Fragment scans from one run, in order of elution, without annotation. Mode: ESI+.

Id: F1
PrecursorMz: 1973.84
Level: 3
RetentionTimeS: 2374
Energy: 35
mz_values: [1969.8564,1913.6228,1954.9587,1948.1277,1963.3879,1931.0947,1953.2952,1951.3005,1957.4185,1943.0637,1778.2231,1954.2261,1911.7961,1946.5562,1876.1697,1970.9685,1780.6790,1833.6812]
intensity_values: [100,42,42,28,26,25,25,24,24,23,23,22,21,20,18,18,16,15]

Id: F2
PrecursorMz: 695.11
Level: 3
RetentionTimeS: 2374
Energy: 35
mz_values: [676.2335,600.2779,628.8583,682.4991,684.7221,658.0056,683.4988,581.9793,677.0259,686.8964,595.7603,668.4328,587.8845,637.7298,437.2134,667.6589,643.5801,679.3942]
intensity_values: [100,51,41,39,33,29,29,27,25,25,25,25,17,12,11,11,10,9]

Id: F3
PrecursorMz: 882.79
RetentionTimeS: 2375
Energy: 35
mz_values: [810.5807,811.5681,868.7532,870.3508,872.0113,863.0325,871.0387,406.0173,743.5732,846.1019,713.5898,854.1609,866.6820,859.6146,771.0473,843.0933,844.8185,860.2455]
intensity_values: [100,52,42,36,31,28,26,24,22,22,21,21,21,20,20,19,16,15]

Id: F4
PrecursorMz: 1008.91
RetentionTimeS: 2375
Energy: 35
mz_values: [986.0845,810.6061,923.7397,994.3945,928.6323,990.3240,966.8175,811.6309,859.3990,945.9071,984.9803,968.0088,976.2753,956.2869,961.5347,987.3876,923.0535,953.0159]
intensity_values: [100,91,57,47,46,45,42,37,34,31,31,31,30,30,27,25,25,24]

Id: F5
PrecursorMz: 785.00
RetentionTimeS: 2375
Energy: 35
mz_values: [767.5850,406.0463,743.1910,766.7018,713.5175,771.8879,765.1551,720.9139,776.1502,667.7087,740.1738,754.2012,715.8962,587.7481,745.5926,746.6083,763.2712,772.8248]
intensity_values: [100,63,61,54,53,51,42,37,36,29,27,26,26,25,23,23,22,21]

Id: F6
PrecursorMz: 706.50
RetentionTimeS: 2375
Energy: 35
mz_values: [695.1241,692.9732,690.1952,691.7630,696.2187,406.3847]
intensity_values: [100,18,12,12,9,7]

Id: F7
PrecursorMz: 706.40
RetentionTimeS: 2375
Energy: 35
mz_values: [695.0464,694.4355,693.1341,405.8941,690.1608,682.1140,692.0920,691.4031,550.4027]
intensity_values: [100,19,19,17,9,9,8,8,7]

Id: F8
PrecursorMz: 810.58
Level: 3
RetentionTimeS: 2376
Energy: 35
mz_values: [679.4548,516.5354,697.4807,517.6887,360.1951,793.6729,792.7177,620.6566,534.4930,499.6176,473.5867,651.6411,550.3670,776.0873,509.0804,488.6616,593.5842,434.6882]
intensity_values: [100,99,99,59,41,32,30,29,27,27,25,24,23,20,17,14,14,14]

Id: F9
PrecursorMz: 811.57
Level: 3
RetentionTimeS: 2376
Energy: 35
mz_values: [651.4518,698.9816,794.6600,517.5736,748.2771,337.7726,652.9003,516.1038,677.3510,518.4625,551.5485,679.3273,638.2811]
intensity_values: [100,86,77,66,52,50,44,31,28,28,26,24,14]

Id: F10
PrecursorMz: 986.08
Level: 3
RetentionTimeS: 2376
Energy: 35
mz_values: [953.9558,919.7406,974.3224,448.0005,519.6172,889.6981,915.2889,557.6622,720.5353]
intensity_values: [100,92,73,41,31,21,19,10,6]

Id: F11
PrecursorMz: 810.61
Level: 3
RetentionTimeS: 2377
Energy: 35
mz_values: [794.0251,697.4051,516.4468,679.4890,261.0630,489.5737,473.7719,619.5101,662.4721,447.3507,434.3973,793.0878,794.8734,664.3746,521.3995,517.4628,652.7399,751.7214]
intensity_values: [100,56,52,37,37,25,24,22,22,21,20,19,14,12,10,10,9,9]

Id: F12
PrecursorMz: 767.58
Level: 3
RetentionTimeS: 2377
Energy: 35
mz_values: [743.2231,734.4728,641.1927,688.8395,748.5647,348.5981,755.8256]
intensity_values: [100,87,84,23,20,15,13]

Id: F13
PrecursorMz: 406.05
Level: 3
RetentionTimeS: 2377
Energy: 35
mz_values: [261.0318]
intensity_values: [100]

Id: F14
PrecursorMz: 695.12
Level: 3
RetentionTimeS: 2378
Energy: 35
mz_values: [680.1600,684.4857,683.0158,634.7812,636.6380,587.6074,525.3406,615.7227,628.0294,573.1761,582.5411,343.4255,408.0934,682.1512,654.4251,499.8558,595.5955]
intensity_values: [100,68,54,38,36,35,31,27,26,23,20,20,13,8,8,7,3]

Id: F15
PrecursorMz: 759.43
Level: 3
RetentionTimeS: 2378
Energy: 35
mz_values: [738.7262,724.4006,748.7418,667.8063,745.6750,665.4669,250.4923,405.8286]
intensity_values: [100,25,14,11,11,8,5,4]

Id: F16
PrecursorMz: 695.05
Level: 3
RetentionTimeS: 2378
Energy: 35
mz_values: [676.5215,637.1197,588.4080,643.2242,677.4172,536.0175,675.3955,680.8538,680.0696,602.4134,671.9220,658.8592,589.6676,667.9755,674.2958,544.8162,642.5281,616.3054]
intensity_values: [100,94,72,64,58,45,42,39,34,34,33,33,32,31,28,28,24,24]

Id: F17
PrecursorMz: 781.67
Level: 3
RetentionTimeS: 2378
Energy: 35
mz_values: [761.9958,767.1370,763.0688,745.6223,570.6286,734.6764,711.6479,230.2386,534.0960,669.5150,648.7158]
intensity_values: [100,60,51,48,38,28,14,12,11,10,9]

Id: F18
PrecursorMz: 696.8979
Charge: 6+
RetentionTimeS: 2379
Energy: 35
mz_values: [770.3625,793.0432,807.2314,760.0843,1971.0748,1988.5077,1808.8972,788.7124,1995.4724,842.9655,1967.0597,661.2424,1963.6091,805.3124,810.4721,1990.0520,1973.6936,789.5467]
intensity_values: [100,87,20,12,9,9,9,8,7,6,6,5,5,4,4,4,4,4]

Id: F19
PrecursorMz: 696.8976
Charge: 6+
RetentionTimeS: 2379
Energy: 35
mz_values: [770.4036,793.0343,807.1675,760.1718,788.4476,661.0934,1959.9945,810.6077,674.7301,842.9561,1965.7336,789.8369,1985.9257]
intensity_values: [100,86,22,12,7,6,5,5,5,4,3,3,3]

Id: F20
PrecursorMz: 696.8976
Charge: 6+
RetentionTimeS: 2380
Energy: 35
mz_values: [792.9661,770.3400,807.1624,1999.3109,788.5271,1962.2028,760.2335,1954.6681,661.0339,1981.6874,810.6100,842.8724,1992.5619,1982.6168,789.4548,1855.6140,1013.1144,642.1767]
intensity_values: [100,97,28,13,10,10,9,8,7,6,5,5,4,4,4,4,3,3]

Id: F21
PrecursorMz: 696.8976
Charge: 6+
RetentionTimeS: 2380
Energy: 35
mz_values: [770.4212,793.1168,807.1656,1989.8744,792.5114,1998.8684,1966.3563,1997.4601,760.1384,1942.5760,789.3791,788.4540,1976.2230,842.8705,760.7899,1971.1437,674.5087,661.4719]
intensity_values: [100,93,22,10,9,9,9,9,8,7,7,7,5,5,4,4,4,3]

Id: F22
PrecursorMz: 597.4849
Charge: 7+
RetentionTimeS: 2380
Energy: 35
mz_values: [661.0878,642.2272,1979.4865,770.4432,1967.4332,1949.1783,1933.6439,1982.5349,760.1586,1974.1727,630.9698,1994.4547,639.2543,1890.8439,658.0366,788.2244,405.7244,566.7343]
intensity_values: [100,92,22,17,9,8,8,7,6,6,6,5,5,5,5,5,5,5]

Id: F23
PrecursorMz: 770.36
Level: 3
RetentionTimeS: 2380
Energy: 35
mz_values: [760.1541,755.4455,751.0612,753.2908,706.9987,747.3694,731.9058,756.4472,406.0746,643.2612,751.7813,668.8640]
intensity_values: [100,13,9,7,7,6,6,5,4,3,3,3]

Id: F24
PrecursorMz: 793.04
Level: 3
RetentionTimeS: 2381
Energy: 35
mz_values: [770.2952,760.1529,779.6861,783.7802,750.7215,731.2498,736.1927,755.0959,667.9666,781.5449,405.9695,764.0828,735.3747,753.0293,747.9243,668.6615,778.1586,597.9603]
intensity_values: [100,64,61,56,39,39,33,31,30,26,24,20,20,14,14,14,11,11]

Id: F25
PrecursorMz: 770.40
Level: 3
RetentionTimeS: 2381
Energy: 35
mz_values: [760.2540,755.7112,753.3513,727.4946,707.4171,751.4371,747.4312,681.9578,694.3758,713.8350,758.4963,731.7985,723.2679,738.7933,749.6610]
intensity_values: [100,23,10,8,8,5,5,4,4,4,4,4,4,3,3]

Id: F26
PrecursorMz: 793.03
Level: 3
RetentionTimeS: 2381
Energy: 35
mz_values: [770.4054,783.9881,760.1245,750.8226,746.8824,731.4167,779.4218,780.3257,405.9348,668.4525,756.2943,755.5345,766.6556,747.9078,550.4482,761.2357,771.3244,615.6943]
intensity_values: [100,99,91,57,54,47,39,32,29,24,23,23,20,20,19,19,19,19]

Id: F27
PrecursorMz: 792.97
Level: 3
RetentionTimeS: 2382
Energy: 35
mz_values: [735.6667,783.8211,750.7745,779.6296,770.4807,747.1490,760.1089,766.6351,755.6030,781.8077,731.7524,667.5966,780.5067,771.1233,748.0718,587.5392,687.1943,713.4847]
intensity_values: [100,81,60,55,55,44,43,43,32,26,24,22,21,21,18,17,17,15]

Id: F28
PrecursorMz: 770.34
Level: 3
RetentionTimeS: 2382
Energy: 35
mz_values: [760.2081,755.7554,747.7095,707.1525,406.0383,727.4857,751.1359,746.6907,616.0865,753.1767,761.1177]
intensity_values: [100,18,7,7,7,6,6,6,4,4,4]

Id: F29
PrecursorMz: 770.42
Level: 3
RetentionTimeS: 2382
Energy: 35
mz_values: [760.1992,755.7953,405.8430,755.0484,735.1180,707.3892,550.4584,713.5712,727.2256,753.0294,756.4742,668.5513,761.4339,731.6128,406.4865,732.3230,694.2991,616.4072]
intensity_values: [100,21,10,8,8,7,7,6,6,6,5,5,4,4,4,4,4,4]

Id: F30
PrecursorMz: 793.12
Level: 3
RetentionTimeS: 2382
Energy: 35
mz_values: [770.1840,735.4345,779.9016,760.6953,784.0114,732.1899,755.4273,731.5170,779.2336,770.8621,667.8055,750.8032,406.0735,747.6595,759.9626,766.6288,781.2045,763.7870]
intensity_values: [100,74,54,51,44,34,33,29,27,27,27,26,26,26,25,24,23,22]

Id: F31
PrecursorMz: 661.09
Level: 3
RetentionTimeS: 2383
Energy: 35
mz_values: [630.9644,642.2050,641.1597,406.0416,644.3946,608.4712,622.1701,623.1760,625.3699,604.8840,626.1996,627.7629,627.1256,639.1843,585.8123,588.7336,550.6270,598.2145]
intensity_values: [100,49,43,32,32,30,23,22,18,14,13,12,11,10,10,9,7,7]

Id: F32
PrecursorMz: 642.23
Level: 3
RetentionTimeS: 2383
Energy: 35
mz_values: [608.5725,406.0370,630.3878,593.8729,602.8163,604.7836,633.2392,623.8389,550.5579,573.4910,610.0801,560.7446,583.7562,502.3231,627.5521,624.7130,562.8450,554.2267]
intensity_values: [100,40,22,21,18,17,16,16,14,14,12,10,9,9,9,8,8,7]

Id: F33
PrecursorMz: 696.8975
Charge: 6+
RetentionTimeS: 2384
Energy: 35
mz_values: [770.3597,792.9930,807.1754,760.2543,788.5954,1937.5096,660.9951,1995.7374,810.6210,1979.5712,1988.9437,842.9277,1946.7947,1957.5262,806.3045,1949.1854,805.3073,674.5619]
intensity_values: [100,87,23,13,10,10,8,7,6,6,5,5,4,4,4,4,3,3]

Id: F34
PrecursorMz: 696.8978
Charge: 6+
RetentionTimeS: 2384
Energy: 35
mz_values: [770.4133,793.0302,1971.4724,807.1732,788.5376,661.0263,1993.2655,760.2275,843.1072,810.4285,755.3410,1917.5568,1997.5680,1981.8798,1977.1503,674.5943,1988.0945,1984.9310]
intensity_values: [100,92,22,20,11,10,9,8,5,5,4,4,4,4,4,3,3,3]

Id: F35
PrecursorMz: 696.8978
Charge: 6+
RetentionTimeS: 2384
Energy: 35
mz_values: [792.9880,770.3235,807.1912,1975.6946,1993.0570,760.2775,788.2836,1964.2108,1980.7103,661.0118,810.5057,1952.0885,788.9583,755.3554,842.9628,771.4279,1953.2726,806.1578]
intensity_values: [100,99,22,13,10,8,8,8,7,7,6,6,6,5,5,4,4,4]

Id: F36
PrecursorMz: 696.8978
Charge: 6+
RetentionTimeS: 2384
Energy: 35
mz_values: [793.0752,770.4579,807.1650,661.0527,788.6793,843.0829,760.7286,760.0023,1935.7062,810.5155,1979.1780,1999.8473]
intensity_values: [100,97,18,12,11,7,7,5,5,5,4,3]

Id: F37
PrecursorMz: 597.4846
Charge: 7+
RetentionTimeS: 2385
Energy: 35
mz_values: [661.0657,642.1806,1982.3973,770.3188,1962.2855,1995.5769,1981.1005,788.5478,760.1998,1983.2864,566.8060,1968.0770,1998.3754,1994.3253,639.1041,658.0765,630.9578,1965.1506]
intensity_values: [100,93,35,24,21,13,11,10,8,7,6,6,5,5,5,5,4,4]

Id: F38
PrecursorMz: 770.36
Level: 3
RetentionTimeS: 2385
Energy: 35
mz_values: [760.2195,755.4986,756.1924,731.8392,761.1476,615.9474,753.6343,751.3065,630.4774,713.4674,758.3262,406.3278,710.5264,550.4825]
intensity_values: [100,12,9,6,6,5,5,4,4,4,3,3,3,3]

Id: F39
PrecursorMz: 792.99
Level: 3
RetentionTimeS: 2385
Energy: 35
mz_values: [760.2563,770.2422,783.6548,747.7658,750.7673,784.4317,781.6648,780.9337,731.7079,735.4395,779.6960,755.5246,736.1514,405.7293,713.6218,639.5956,760.9587,741.7052]
intensity_values: [100,61,41,36,35,30,28,27,27,27,26,22,21,15,14,13,12,11]

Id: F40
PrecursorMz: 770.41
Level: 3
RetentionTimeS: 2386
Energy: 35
mz_values: [760.1169,755.6768,751.5935,760.8766,405.9994,707.1754,753.2559,731.6236,748.2906,738.2710,713.4304,703.7517,727.9728,750.5659]
intensity_values: [100,18,14,12,10,10,10,8,7,5,5,4,4,3]

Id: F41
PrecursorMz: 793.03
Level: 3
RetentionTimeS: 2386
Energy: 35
mz_values: [760.3846,770.4085,735.6010,779.6905,783.9734,732.1890,755.4704,751.0717,780.6470,763.6901,596.5477,405.7650,686.7842,777.5334,736.2974,678.0264,668.6213,766.5850]
intensity_values: [100,76,56,46,32,29,28,26,19,17,15,13,13,12,11,11,10,10]

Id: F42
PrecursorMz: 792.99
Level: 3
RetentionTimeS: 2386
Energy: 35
mz_values: [770.4125,735.5382,783.8010,779.5261,750.8920,747.5091,731.3778,781.3951,760.1452,734.2062,713.5585,406.0056,739.6907,667.5969,756.2824,748.5351,755.6314,732.1801]
intensity_values: [100,90,74,70,53,50,42,42,39,35,33,31,29,26,25,24,21,18]

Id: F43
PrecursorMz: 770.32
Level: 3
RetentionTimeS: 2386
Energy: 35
mz_values: [760.0865,755.8354,707.1702,735.5199,747.5792,752.9496,727.3704,406.0024,713.3756,731.7905,694.1360,615.9958,760.9590,758.1540]
intensity_values: [100,18,11,8,8,8,7,4,3,3,3,3,3,3]

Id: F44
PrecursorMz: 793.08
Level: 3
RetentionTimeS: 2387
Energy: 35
mz_values: [783.9440,735.3066,770.3237,750.7679,760.0634,779.0729,730.6179,739.3345,406.1221,755.4409,747.8977,667.6738,779.9594,760.8401,770.9564,781.5577,731.7869,713.4993]
intensity_values: [100,79,76,65,59,36,35,34,29,25,25,24,23,22,22,19,19,19]

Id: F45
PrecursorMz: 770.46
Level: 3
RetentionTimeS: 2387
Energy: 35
mz_values: [760.1891,755.7366,731.6970,406.2816,753.1462,761.3029,752.1126,727.3866,747.8945,739.1373,758.9151,639.4598,706.6712,713.6207,630.2130]
intensity_values: [100,18,15,10,8,8,6,6,6,5,4,4,3,3,3]

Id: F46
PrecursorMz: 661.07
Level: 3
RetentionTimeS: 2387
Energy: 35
mz_values: [642.2088,630.8850,608.5298,640.7447,627.3372,644.5668,593.5359,405.8774,626.0233,598.7281,406.4820,622.8340,565.9759,617.2575,623.5583,650.6236,603.7706,550.5607]
intensity_values: [100,48,25,20,20,15,13,13,13,13,12,10,10,10,9,9,8,8]

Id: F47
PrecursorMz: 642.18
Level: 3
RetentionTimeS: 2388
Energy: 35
mz_values: [608.3920,405.9334,604.6203,601.3950,615.8637,632.1578,605.2830,550.4235,598.5774,609.3469,596.5897,588.3255,623.4401,506.6943,502.5660,573.5794,406.8515,569.9012]
intensity_values: [100,48,30,19,15,12,10,10,9,9,9,8,8,7,7,7,7,7]

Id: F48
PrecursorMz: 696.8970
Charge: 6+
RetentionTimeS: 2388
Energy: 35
mz_values: [793.0097,770.3328,1993.0309,807.2442,1976.1156,660.9865,760.0252,1945.8348,1997.7590,788.4398,1989.2806,1991.3893,1987.8215,1999.4773,810.5402,1977.9276,1958.3661,842.9354]
intensity_values: [100,96,31,24,21,10,10,9,9,8,8,8,8,8,7,7,6,5]

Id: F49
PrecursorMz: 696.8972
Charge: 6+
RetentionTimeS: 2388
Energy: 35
mz_values: [770.4735,792.9829,807.0202,1977.6613,1994.4054,1997.3572,760.1938,1993.3280,789.1425,1929.1169,1925.0848,1996.6051,810.5554,843.0873,1982.6720,1963.7454,1945.0953,661.0982]
intensity_values: [100,90,19,10,10,9,8,8,8,8,7,7,6,5,5,5,5,5]

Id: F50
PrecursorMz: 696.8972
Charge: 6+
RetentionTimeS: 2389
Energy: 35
mz_values: [792.9193,770.2946,807.0594,1978.9086,1966.5609,760.1092,1993.9413,660.9466,1986.8380,1980.0258,755.2072,1873.7445,788.3492,842.9552,1972.9413,1996.4781,810.6245,789.2156]
intensity_values: [100,91,17,16,12,11,10,9,8,7,7,7,7,6,6,5,4,3]

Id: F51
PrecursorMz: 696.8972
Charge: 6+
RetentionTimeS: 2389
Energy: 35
mz_values: [793.0600,770.5083,1988.5865,807.2964,769.9016,661.0757,760.2686,1999.0095,843.0186,1927.7670,1979.0587,789.1726,788.4005,1991.0720,810.5452,1974.6155,1890.1083,642.2371]
intensity_values: [100,85,32,18,12,9,7,7,7,7,6,5,5,5,4,4,3,3]

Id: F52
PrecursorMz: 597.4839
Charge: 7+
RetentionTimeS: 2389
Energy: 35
mz_values: [661.0981,642.2486,770.5118,1999.1461,1928.5443,1975.1995,760.3360,672.9905,1992.9202,1991.0946,639.4943,658.1796,1985.9939,769.9102,1972.0426,1994.6770,1952.8634,1987.1041]
intensity_values: [100,72,25,21,11,8,7,6,6,6,6,6,6,6,6,5,5,5]

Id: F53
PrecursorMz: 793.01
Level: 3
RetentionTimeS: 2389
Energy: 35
mz_values: [760.3578,770.5647,731.6034,767.0649,405.7379,747.4050,750.7082,782.1041,783.8430,462.4438,736.3921,780.2525,735.7648,748.4304,727.5176,667.6997,755.8084,761.4335]
intensity_values: [100,96,88,78,62,53,51,50,50,49,45,41,31,29,29,28,27,27]

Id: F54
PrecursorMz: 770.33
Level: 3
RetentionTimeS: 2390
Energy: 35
mz_values: [760.0839,760.8079,755.7201,750.9612,756.3513,761.4510,711.3484,406.0010,731.5773,707.2162,739.2268,626.9520,754.9078,694.0716,748.0186,682.3365,724.9877,753.3637]
intensity_values: [100,17,12,10,10,9,9,8,7,6,6,5,5,5,5,4,4,4]

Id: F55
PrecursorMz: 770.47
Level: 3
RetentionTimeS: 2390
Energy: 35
mz_values: [760.1923,753.0106,706.6530,761.7953,731.6854,755.7572,747.9650,707.5306,751.1296,720.3533,639.5499,735.6276,704.5137,405.8214,692.6633,550.7194,744.1809]
intensity_values: [100,15,10,7,7,7,7,6,5,5,4,4,4,4,3,3,3]

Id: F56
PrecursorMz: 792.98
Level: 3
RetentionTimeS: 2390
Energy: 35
mz_values: [760.1648,770.3132,735.2717,736.0753,779.1011,750.7371,784.0916,780.8286,667.6808,713.5475,755.6032,731.6341,678.1160,669.6550,778.0034,766.5728,683.2224,781.6042]
intensity_values: [100,49,46,31,31,25,25,23,22,21,20,19,16,15,14,14,13,13]

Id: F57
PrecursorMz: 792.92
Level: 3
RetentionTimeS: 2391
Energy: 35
mz_values: [770.2869,760.1523,783.6854,735.5500,779.7690,730.7630,405.9221,763.4442,776.9039,752.3497,731.4998,750.5679,775.6137,777.6041,686.3419,748.2964,727.4883,748.9987]
intensity_values: [100,83,57,53,46,43,33,31,30,30,29,24,24,23,20,19,18,17]

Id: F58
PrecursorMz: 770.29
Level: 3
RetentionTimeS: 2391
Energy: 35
mz_values: [760.1065,755.8160,753.2334,756.5324,731.8705,763.0765,751.3627,760.9077,746.6407,639.4594,727.4987,747.6384]
intensity_values: [100,13,9,8,7,6,6,6,5,5,5,4]

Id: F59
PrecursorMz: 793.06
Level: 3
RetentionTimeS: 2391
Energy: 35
mz_values: [783.8605,760.0959,736.0248,779.2715,770.3058,755.6938,750.9754,731.5056,406.1626,763.7236,692.3349,596.6562,748.2388,639.3662,778.0915,779.9463,667.6955,434.5657]
intensity_values: [100,93,76,62,59,54,53,38,33,30,30,27,23,21,21,19,17,17]

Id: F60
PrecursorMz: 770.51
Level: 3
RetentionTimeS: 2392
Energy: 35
mz_values: [760.4068,759.8036,755.6083,753.0330,405.9943,707.2807,731.9864,727.6918,694.2060,749.1363,731.2230,761.4250,756.2897,631.5842,758.0162,462.4682,738.7835,713.6264]
intensity_values: [100,60,31,21,13,10,10,9,7,6,5,5,5,5,5,5,4,4]

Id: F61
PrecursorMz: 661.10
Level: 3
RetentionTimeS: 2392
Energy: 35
mz_values: [642.0783,630.9128,406.0880,642.8428,639.3955,628.1776,625.8756,646.8127,635.3754,608.3047,650.4203,644.1812,623.2259,599.5612,648.2844,598.3165,627.5595,649.5243]
intensity_values: [100,54,23,22,14,13,13,12,11,10,10,10,8,8,7,6,5,5]

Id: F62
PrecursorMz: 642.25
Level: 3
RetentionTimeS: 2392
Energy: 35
mz_values: [608.3976,604.6191,574.6199,406.0850,598.1520,625.9635,501.6161,594.0294,600.0013,550.2191,597.3997,502.4362,617.8170,622.9152,630.5061,579.9092,582.5296,581.6712]
intensity_values: [100,20,18,14,13,13,12,12,12,10,8,7,7,6,6,6,6,6]

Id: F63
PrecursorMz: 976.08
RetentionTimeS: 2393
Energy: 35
mz_values: [899.9788,810.4839,929.7606,923.5688,962.3737,936.5572,959.9794,910.6059,946.7764,940.6557,872.8545,811.5286,924.8012,865.8256,952.4946,857.5181,739.1470,965.6843]
intensity_values: [100,70,68,67,61,59,55,55,52,49,48,43,38,33,32,31,28,26]

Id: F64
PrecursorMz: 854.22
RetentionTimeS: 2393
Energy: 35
mz_values: [810.5236,811.4971,839.9044,808.9615,837.3714,841.7573,405.8918,830.0044,844.1807,820.9542,667.6751,827.6506,805.3220,713.4766,838.3460,812.6450,770.1267,840.8216]
intensity_values: [100,76,34,25,23,23,22,21,20,20,19,16,16,16,13,11,11,11]

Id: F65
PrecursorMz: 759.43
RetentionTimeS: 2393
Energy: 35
mz_values: [734.6768,740.0981,747.0726,745.3079,738.9052,750.9318]
intensity_values: [100,95,67,67,56,55]

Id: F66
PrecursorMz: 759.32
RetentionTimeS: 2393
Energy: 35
mz_values: [739.2606,740.2337,734.3063,747.4899,746.7767,745.1494,730.8662,748.6317,736.8438,405.9305]
intensity_values: [100,99,97,78,75,73,68,66,59,58]

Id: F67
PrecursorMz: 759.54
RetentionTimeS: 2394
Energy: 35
mz_values: [747.0784,745.1965,726.1827,739.8195,748.2978,734.4876,750.4301,749.4721,713.5790,405.9260,728.9095]
intensity_values: [100,81,77,62,55,50,50,44,40,35,34]

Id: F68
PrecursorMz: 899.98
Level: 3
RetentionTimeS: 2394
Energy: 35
mz_values: [400.4281,685.7253,867.5864,599.2285]
intensity_values: [100,80,48,41]

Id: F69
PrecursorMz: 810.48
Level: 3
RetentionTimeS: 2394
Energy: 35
mz_values: [697.3923,516.5012,679.3677,634.2657,793.8141,499.3025,490.5074,792.4022,651.7194,401.3721,376.4055,261.2531,713.7721,768.4822,678.4676,533.3105,482.6437,662.5648]
intensity_values: [100,84,74,57,37,37,34,30,26,25,22,21,18,18,17,13,13,12]

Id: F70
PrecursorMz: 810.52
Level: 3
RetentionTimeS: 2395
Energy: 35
mz_values: [697.5178,516.4155,261.1072,499.4141,679.3533,663.2012,746.6396,793.6414,514.6177,332.0934,481.7612,651.6876,303.3322,751.7043,360.0544,357.3315,488.4140,634.8936]
intensity_values: [100,92,39,37,35,26,25,22,20,19,18,17,15,15,14,13,13,12]

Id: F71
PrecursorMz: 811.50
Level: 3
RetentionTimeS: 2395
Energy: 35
mz_values: [516.3029,793.0147,698.6159,697.4205,500.2054,662.5779,517.2373,680.3716,794.6015,795.4838,634.3661,679.5516,534.5275,645.0989,745.8456,663.4741,434.1886,793.7272]
intensity_values: [100,64,47,35,27,23,19,19,16,15,13,11,11,11,10,10,10,10]

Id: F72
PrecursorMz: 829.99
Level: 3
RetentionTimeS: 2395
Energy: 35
mz_values: [747.4963,314.1014,767.8983,808.2045,793.5810,797.1331,817.4399,803.4936,792.8146,765.4715,813.4076,816.3879,696.6817,822.0654,784.3111,667.4875,775.1327,702.8393]
intensity_values: [100,97,82,75,69,58,57,56,53,35,34,32,31,30,30,28,27,26]

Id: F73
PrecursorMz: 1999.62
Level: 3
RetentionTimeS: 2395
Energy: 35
mz_values: [1984.4480,1992.0708,1990.1504,1952.1348,1994.6487,1988.1770,1970.2239,1941.9492,1949.5298,1931.9666,1926.4109,1986.6997,1950.6340,1974.5027,1925.6003,1915.5032,1996.7068,1935.8728]
intensity_values: [100,99,61,51,39,38,25,24,20,16,15,14,12,11,10,10,10,9]

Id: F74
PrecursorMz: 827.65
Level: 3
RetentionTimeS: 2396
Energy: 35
mz_values: [811.0867,800.9467,803.9818,732.8735,812.8289,799.3832,779.8308,797.2939,389.5676,456.5742,784.5653,705.2481,424.4766,825.5377,805.2088,562.2992,770.6417,813.4373]
intensity_values: [100,88,85,75,72,49,44,42,39,35,33,27,14,11,11,10,10,8]

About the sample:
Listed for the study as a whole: food metagenome, blank sample
Acquired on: LTQ-FT (Thermo Fisher Scientific)
Sample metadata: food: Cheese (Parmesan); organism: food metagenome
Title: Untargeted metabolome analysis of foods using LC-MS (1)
